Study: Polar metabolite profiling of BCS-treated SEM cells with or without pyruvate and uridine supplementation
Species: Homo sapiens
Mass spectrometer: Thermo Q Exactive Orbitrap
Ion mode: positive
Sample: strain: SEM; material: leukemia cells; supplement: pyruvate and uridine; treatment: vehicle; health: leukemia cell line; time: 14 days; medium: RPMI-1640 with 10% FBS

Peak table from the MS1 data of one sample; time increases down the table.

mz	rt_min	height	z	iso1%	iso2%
403.302	5.60	5.3e4	-	-	-
253.179	5.63	4.9e4	-	-	-
116.143	5.63	4.8e4	-	-	-
528.073	5.68	4.4e5	1	23	-
452.320	5.68	8.4e4	-	-	-
250.999	5.68	5.6e4	-	-	-
684.194	5.68	4.6e4	-	-	-
611.178	5.68	4.3e4	-	-	-
309.125	5.70	4.3e5	-	-	-
535.089	5.70	3.5e5	-	-	-
403.002	5.70	2.5e5	-	-	-
398.974	5.70	2.2e5	-	-	-
155.056	5.70	1.6e5	-	-	-
198.087	5.70	1.4e5	-	-	-
192.086	5.70	1.1e5	-	-	-
139.112	5.70	1.1e5	-	-	-
511.136	5.70	7.9e4	-	-	-
233.174	5.70	4.8e4	-	-	-
87.044	5.70	4.3e4	-	-	-
182.102	5.70	4.2e4	-	-	-
394.013	5.72	4.8e5	1	14	9
141.065	5.72	1.9e5	-	-	-
160.042	5.72	1.5e5	-	-	-
454.052	5.72	1.1e5	-	-	-
345.085	5.72	1.0e5	-	-	-
171.076	5.72	9.5e4	-	-	-
697.013	5.72	6.6e4	-	-	-
239.065	5.72	6.2e4	-	-	-
260.075	5.72	5.7e4	-	-	-
171.101	5.72	5.4e4	-	-	-
170.081	5.72	4.8e4	-	-	-
107.070	5.72	4.5e4	-	-	-
169.122	5.72	4.0e4	-	-	-
431.090	5.75	3.6e5	1	18	-
631.797	5.75	3.1e5	-	-	-
153.042	5.75	2.7e5	-	-	-
350.001	5.75	2.4e5	-	-	-
438.058	5.75	1.4e5	-	-	-
127.056	5.75	1.3e5	-	-	-
139.124	5.75	9.9e4	-	-	-
136.075	5.75	5.7e4	-	-	-
758.211	5.75	4.0e4	-	-	-
275.086	5.77	2.8e5	-	-	-
348.992	5.77	2.6e5	-	-	-
271.037	5.77	2.4e5	-	-	-
346.977	5.77	1.3e5	-	-	-
672.825	5.77	1.2e5	-	-	-
526.020	5.77	9.0e4	-	-	-
745.865	5.77	8.2e4	-	-	-
752.877	5.77	7.9e4	-	-	-
320.998	5.77	7.6e4	-	-	-
302.988	5.77	7.4e4	-	-	-
87.104	5.77	5.0e4	-	-	-
141.091	5.77	4.1e4	-	-	-
352.016	5.80	5.1e5	1	16	-
215.054	5.80	3.4e5	-	-	-
128.058	5.80	3.3e5	-	-	-
209.091	5.80	2.2e5	-	-	-
788.607	5.80	1.9e5	-	-	-
353.004	5.80	1.2e5	-	-	-
155.081	5.80	1.2e5	-	-	-
289.135	5.80	1.1e5	-	-	-
337.009	5.80	7.9e4	-	-	-
192.065	5.80	7.3e4	-	-	-
122.005	5.80	6.7e4	-	-	-
191.027	5.80	6.6e4	-	-	-
162.112	5.80	5.5e4	-	-	-
363.026	5.80	4.7e4	-	-	-
213.098	5.82	3.7e5	-	-	-
126.053	5.82	1.4e5	-	-	-
150.000	5.82	1.4e5	-	-	-
817.926	5.82	1.3e5	1	34	-
532.438	5.82	1.2e5	1	34	-
173.164	5.82	1.1e5	-	-	-
163.071	5.82	9.6e4	-	-	-
227.183	5.82	8.9e4	-	-	-
90.547	5.82	8.0e4	-	-	-
691.987	5.82	7.2e4	-	-	-
528.037	5.82	6.6e4	-	-	-
786.591	5.82	6.4e4	-	-	-
346.147	5.82	5.9e4	-	-	-
252.049	5.82	5.6e4	-	-	-
384.293	5.82	5.1e4	-	-	-
115.061	5.82	4.6e4	-	-	-
287.086	5.85	3.6e5	-	-	-
283.037	5.85	2.8e5	-	-	-
245.065	5.85	1.9e5	-	-	-
252.086	5.85	1.5e5	-	-	-
404.979	5.85	1.1e5	-	-	-
664.452	5.85	7.9e4	-	-	-
248.076	5.85	7.1e4	-	-	-
158.044	5.85	6.7e4	-	-	-
313.174	5.85	6.2e4	-	-	-
183.101	5.85	5.4e4	-	-	-
696.944	5.85	5.0e4	-	-	-
239.138	5.87	5.2e5	1	15	-
122.096	5.87	4.1e5	1	12	-
186.075	5.87	6.2e4	-	-	-
85.039	5.87	6.0e4	-	-	-
164.055	5.87	6.0e4	-	-	-
830.898	5.87	5.7e4	-	-	-
348.071	5.87	5.5e4	-	-	-
175.148	5.87	5.3e4	-	-	-
184.112	5.87	5.2e4	-	-	-
167.033	5.87	4.8e4	-	-	-
248.169	5.87	4.7e4	-	-	-
339.024	5.90	5.7e5	1	17	-
189.050	5.90	2.9e5	-	-	-
242.086	5.90	1.7e5	-	-	-
293.040	5.90	1.6e5	-	-	-
789.610	5.90	1.0e5	-	-	-
137.065	5.90	8.2e4	-	-	-
147.087	5.90	8.1e4	-	-	-
337.012	5.90	6.9e4	-	-	-
354.334	5.90	6.7e4	-	-	-
361.122	5.90	6.4e4	-	-	-
298.113	5.90	5.5e4	-	-	-
283.189	5.90	5.2e4	-	-	-
281.138	5.90	4.5e4	-	-	-
130.061	5.92	5.1e5	-	-	-
284.098	5.92	5.1e5	1	12	-
173.055	5.92	2.5e5	-	-	-
207.060	5.92	2.3e5	-	-	-
630.043	5.92	2.0e5	1	24	-
732.997	5.92	1.6e5	1	40	-
229.042	5.92	1.5e5	-	-	-
118.050	5.92	1.4e5	-	-	-
269.210	5.92	8.8e4	-	-	-
459.068	5.92	7.8e4	-	-	-
154.086	5.92	7.6e4	-	-	-
212.164	5.92	6.8e4	-	-	-
502.242	5.92	6.1e4	-	-	-
383.215	5.92	6.1e4	-	-	-
293.195	5.92	6.1e4	-	-	-
280.161	5.92	6.1e4	-	-	-
186.112	5.92	5.9e4	-	-	-
207.069	5.92	5.8e4	-	-	-
138.055	5.92	5.7e4	-	-	-
648.456	5.92	5.6e4	-	-	-
98.984	5.92	4.8e4	-	-	-
177.054	5.92	4.0e4	-	-	-
244.190	5.94	3.4e5	-	-	-
130.049	5.94	2.5e5	-	-	-
130.086	5.94	2.4e5	-	-	-
188.055	5.94	2.1e5	-	-	-
106.086	5.94	1.6e5	-	-	-
189.039	5.94	1.6e5	-	-	-
338.340	5.94	1.6e5	-	-	-
229.198	5.94	1.3e5	-	-	-
115.050	5.94	1.0e5	-	-	-
200.164	5.94	8.8e4	-	-	-
274.273	5.94	8.3e4	-	-	-
228.122	5.94	7.3e4	-	-	-
142.049	5.94	6.7e4	-	-	-
207.049	5.94	6.6e4	-	-	-
227.138	5.94	6.5e4	-	-	-
189.086	5.94	5.9e4	-	-	-
207.123	5.94	5.2e4	-	-	-
195.137	5.94	4.8e4	-	-	-
168.138	5.94	4.7e4	-	-	-
127.072	5.97	6.3e5	-	-	-
263.075	5.97	5.3e5	1	12	-
224.076	5.97	5.2e5	1	12	-
231.097	5.97	4.6e5	1	11	-
247.041	5.97	3.4e5	-	-	-
250.091	5.97	2.9e5	-	-	-
132.096	5.97	2.4e5	-	-	-
391.042	5.97	2.0e5	-	-	-
139.113	5.97	2.0e5	-	-	-
166.070	5.97	1.9e5	-	-	-
146.044	5.97	1.6e5	-	-	-
156.029	5.97	1.5e5	-	-	-
345.171	5.97	1.3e5	-	-	-
460.201	5.97	1.2e5	-	-	-
339.034	5.97	1.1e5	-	-	-
118.079	5.97	1.1e5	-	-	-
198.148	5.97	1.0e5	-	-	-
219.056	5.97	9.1e4	-	-	-
164.143	5.97	9.0e4	-	-	-
157.013	5.97	7.8e4	-	-	-
123.013	5.97	7.6e4	-	-	-
514.045	5.97	6.7e4	-	-	-
96.044	5.97	6.6e4	-	-	-
151.111	5.97	6.6e4	-	-	-
275.030	5.97	6.6e4	-	-	-
112.039	5.97	6.5e4	-	-	-
147.091	5.97	6.3e4	-	-	-
188.128	5.97	6.2e4	-	-	-
198.112	5.97	6.1e4	-	-	-
202.034	5.97	6.0e4	-	-	-
83.085	5.97	5.9e4	-	-	-
304.247	5.97	5.6e4	-	-	-
205.081	5.97	5.1e4	-	-	-
126.091	5.97	5.1e4	-	-	-
160.060	5.97	5.0e4	-	-	-
147.076	5.97	4.9e4	-	-	-
154.049	5.97	4.9e4	-	-	-
156.138	5.97	4.8e4	-	-	-
515.410	5.97	4.4e4	-	-	-
159.112	5.97	4.0e4	-	-	-
